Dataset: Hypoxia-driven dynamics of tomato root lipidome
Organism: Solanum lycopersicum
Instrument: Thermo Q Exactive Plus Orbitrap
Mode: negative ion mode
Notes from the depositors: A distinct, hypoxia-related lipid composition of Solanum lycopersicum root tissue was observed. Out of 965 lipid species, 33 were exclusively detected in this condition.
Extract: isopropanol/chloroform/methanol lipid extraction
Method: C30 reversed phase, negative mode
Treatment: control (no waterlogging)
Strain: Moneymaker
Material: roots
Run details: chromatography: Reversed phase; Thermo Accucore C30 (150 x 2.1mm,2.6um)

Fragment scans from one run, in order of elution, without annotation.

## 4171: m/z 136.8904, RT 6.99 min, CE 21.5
61.958   1
93.033   23
108.867   2
136.891   100

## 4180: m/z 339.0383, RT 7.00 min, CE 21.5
108.111   5
146.997   6
163.113   20
176.004   37
177.012   18
248.826   33
321.207   8
339.038   100

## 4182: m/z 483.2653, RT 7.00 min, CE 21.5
131.060   100
154.930   4
158.975   5
202.238   5
209.858   4
286.025   5
351.197   57
481.114   4
483.266   7

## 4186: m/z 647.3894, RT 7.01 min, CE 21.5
55.991   2
82.039   2
107.108   2
158.975   4
163.033   100
601.383   14

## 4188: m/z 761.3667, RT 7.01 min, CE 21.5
100.932   18
115.919   45
158.974   100

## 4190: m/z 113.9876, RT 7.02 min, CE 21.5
68.994   100
69.998   86
97.930   64
113.987   15

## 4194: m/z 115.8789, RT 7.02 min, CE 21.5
70.752   11
99.924   100

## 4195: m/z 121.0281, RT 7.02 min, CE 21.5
71.016   4
71.020   8
109.857   3
121.028   100

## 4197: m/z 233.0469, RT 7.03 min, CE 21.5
83.049   5
122.068   3
162.993   3
233.047   100

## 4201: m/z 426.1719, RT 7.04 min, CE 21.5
99.924   60
100.932   15
115.919   35
116.927   4
144.922   43
381.174   100

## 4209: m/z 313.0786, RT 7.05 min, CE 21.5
75.007   30
91.021   100
100.932   8
109.033   5
115.919   6
136.078   5
144.922   7
293.149   5
297.046   9

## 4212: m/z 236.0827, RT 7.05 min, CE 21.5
70.898   71
70.902   22
76.041   11
91.930   17
103.919   46
119.053   12
145.930   32
174.009   35
176.025   87
178.040   100
190.927   19
236.085   18

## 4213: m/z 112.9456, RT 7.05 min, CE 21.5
68.994   100

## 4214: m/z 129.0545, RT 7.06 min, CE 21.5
54.895   20
84.984   22
85.028   32
99.924   100
101.984   19
126.112   20
129.054   30

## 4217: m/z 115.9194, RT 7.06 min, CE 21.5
70.894   1
70.898   1
99.924   10
115.919   100

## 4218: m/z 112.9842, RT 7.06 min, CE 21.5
68.994   100
112.984   10

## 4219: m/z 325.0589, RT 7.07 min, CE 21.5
161.017   1
162.025   30
163.033   15
325.059   100

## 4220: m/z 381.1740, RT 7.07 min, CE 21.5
71.052   1
99.924   1
100.933   1
115.919   1
116.927   8
337.185   2
339.074   1
369.175   1
381.174   100

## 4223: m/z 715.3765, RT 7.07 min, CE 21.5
68.994   14
112.984   100
669.391   2

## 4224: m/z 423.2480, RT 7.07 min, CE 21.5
174.947   1
203.869   1
226.756   1
319.095   1
379.175   1
392.162   1
423.248   100

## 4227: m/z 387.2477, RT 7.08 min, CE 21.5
147.055   4
162.026   5
163.032   39
359.253   20
387.248   100

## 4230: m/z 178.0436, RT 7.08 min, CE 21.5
84.989   7
134.874   13
134.987   7
146.047   11
162.025   54
162.888   5
178.043   100

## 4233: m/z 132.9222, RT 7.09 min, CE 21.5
100.932   9
115.919   100
116.920   4
132.922   21

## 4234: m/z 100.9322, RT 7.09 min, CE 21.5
83.929   1
100.932   100

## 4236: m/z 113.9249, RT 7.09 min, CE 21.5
68.994   19
69.998   18
95.953   1
97.930   11
113.925   100

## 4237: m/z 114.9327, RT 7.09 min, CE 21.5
68.994   8
97.930   10
99.924   85
114.933   100

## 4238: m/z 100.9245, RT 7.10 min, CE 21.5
69.841   14
100.925   100

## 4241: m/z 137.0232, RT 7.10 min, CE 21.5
70.983   28
88.085   5
93.033   100
108.020   9
137.023   89

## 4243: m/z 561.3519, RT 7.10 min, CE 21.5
100.932   3
115.920   7
158.974   15
163.033   100
561.352   4

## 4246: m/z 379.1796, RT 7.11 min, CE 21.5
113.924   2
114.932   4
204.166   2
206.975   2
304.264   2
343.020   2
379.180   100

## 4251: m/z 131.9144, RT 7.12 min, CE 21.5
70.950   2
99.924   5
100.932   7
115.919   100

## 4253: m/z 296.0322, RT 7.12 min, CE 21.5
68.913   1
276.249   1
296.032   100

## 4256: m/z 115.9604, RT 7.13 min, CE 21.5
69.275   24
69.279   9
99.924   100

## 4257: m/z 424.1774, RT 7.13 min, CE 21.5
76.978   9
97.930   50
113.925   31
114.932   11
135.069   9
142.928   47
196.961   9
226.051   9
261.950   12
379.179   100
385.931   9
409.911   10

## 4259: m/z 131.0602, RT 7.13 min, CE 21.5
70.894   11
70.898   5
85.065   4
87.044   12
87.902   2
98.938   6
99.924   22
113.925   83
131.060   100

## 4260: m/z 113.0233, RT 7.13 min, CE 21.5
68.994   100

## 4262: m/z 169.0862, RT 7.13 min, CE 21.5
125.059   16
125.096   100
126.099   11
169.086   48

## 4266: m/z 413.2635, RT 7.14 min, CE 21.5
96.056   1
147.055   5
162.025   3
163.032   35
194.015   2
351.281   1
385.268   20
413.263   100

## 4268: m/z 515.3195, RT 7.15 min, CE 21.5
68.994   11
112.984   100

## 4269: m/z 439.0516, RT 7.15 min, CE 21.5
68.994   6
112.984   65
162.025   4
163.033   3
199.915   3
238.182   3
257.219   3
325.059   100
325.097   5
332.096   3
381.409   3
